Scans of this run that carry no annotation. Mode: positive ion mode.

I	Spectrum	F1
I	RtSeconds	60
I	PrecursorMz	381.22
m/z;Abund
320.97;69
350.09;38
350.95;100
351.78;47
360.23;43
361.92;34
363.00;71
370.99;38
371.91;94
372.91;46

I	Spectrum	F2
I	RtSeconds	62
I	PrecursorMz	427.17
m/z;Abund
320.89;30
345.09;8
366.97;100
380.97;24
396.06;10
396.62;7
397.12;12
405.99;7
409.09;11
416.97;9

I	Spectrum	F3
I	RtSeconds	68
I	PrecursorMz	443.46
m/z;Abund
272.04;34
353.13;48
362.06;100
362.80;29
382.98;17
413.00;53
423.95;16
425.10;17
434.02;47
434.85;23

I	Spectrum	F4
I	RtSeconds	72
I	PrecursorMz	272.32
m/z;Abund
158.94;9
181.95;14
190.93;72
226.96;14
241.94;42
250.58;10
253.96;26
254.88;15
263.01;100
263.68;19

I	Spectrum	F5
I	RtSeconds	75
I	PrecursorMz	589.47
m/z;Abund
422.99;58
482.81;100
507.20;20
528.14;24
529.02;27
543.02;54
558.12;30
559.06;51
570.30;21
579.16;15

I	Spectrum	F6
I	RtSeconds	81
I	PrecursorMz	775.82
m/z;Abund
608.95;35
668.88;20
714.62;15
715.17;20
728.91;100
744.56;18
745.12;17
745.85;20
755.29;17
756.36;23

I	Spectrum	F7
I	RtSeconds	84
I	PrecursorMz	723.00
m/z;Abund
661.49;61
662.20;97
681.81;56
691.62;100
692.16;66
692.74;68
702.05;82
703.70;86
706.64;71
712.88;99

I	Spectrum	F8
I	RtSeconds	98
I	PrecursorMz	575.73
m/z;Abund
237.14;94
265.19;100
321.24;41
501.40;47
514.74;82
515.48;47
544.56;56
545.27;93
554.17;47
557.03;41

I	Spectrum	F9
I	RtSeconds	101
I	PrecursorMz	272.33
m/z;Abund
181.92;12
190.93;65
199.80;7
226.95;11
241.99;37
242.79;9
253.96;22
254.88;13
263.02;100
263.78;13

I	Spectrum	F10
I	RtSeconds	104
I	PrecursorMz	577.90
m/z;Abund
265.19;100
321.26;44
517.12;63
517.94;50
546.49;57
547.16;74
555.26;61
555.79;43
557.68;48
559.26;56

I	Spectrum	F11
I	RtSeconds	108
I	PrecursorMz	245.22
m/z;Abund
142.95;12
154.83;19
184.84;26
196.87;11
214.89;14
223.78;16
226.01;14
226.94;100
227.94;14
235.92;12

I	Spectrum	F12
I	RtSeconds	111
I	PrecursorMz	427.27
m/z;Abund
320.88;30
345.07;12
366.97;100
367.94;9
380.96;24
396.03;11
396.90;19
409.15;12
417.04;8
418.82;8

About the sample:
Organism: Rothia mucilaginosa
Instrument: LTQ FT
Preparation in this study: Microbial colonies sampled directly with a Prosolia flow-probe liquid microjunction surface sampling; MS1 acquisition on LTQ FT.
Method: flow-probe liquid microjunction sampling, LTQ FT, MS1
Material: microbial culture
Data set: 40 Microbial Strains Worldwide Real-Time Metabolomics Using Flow-Probe Raw Thermo Files
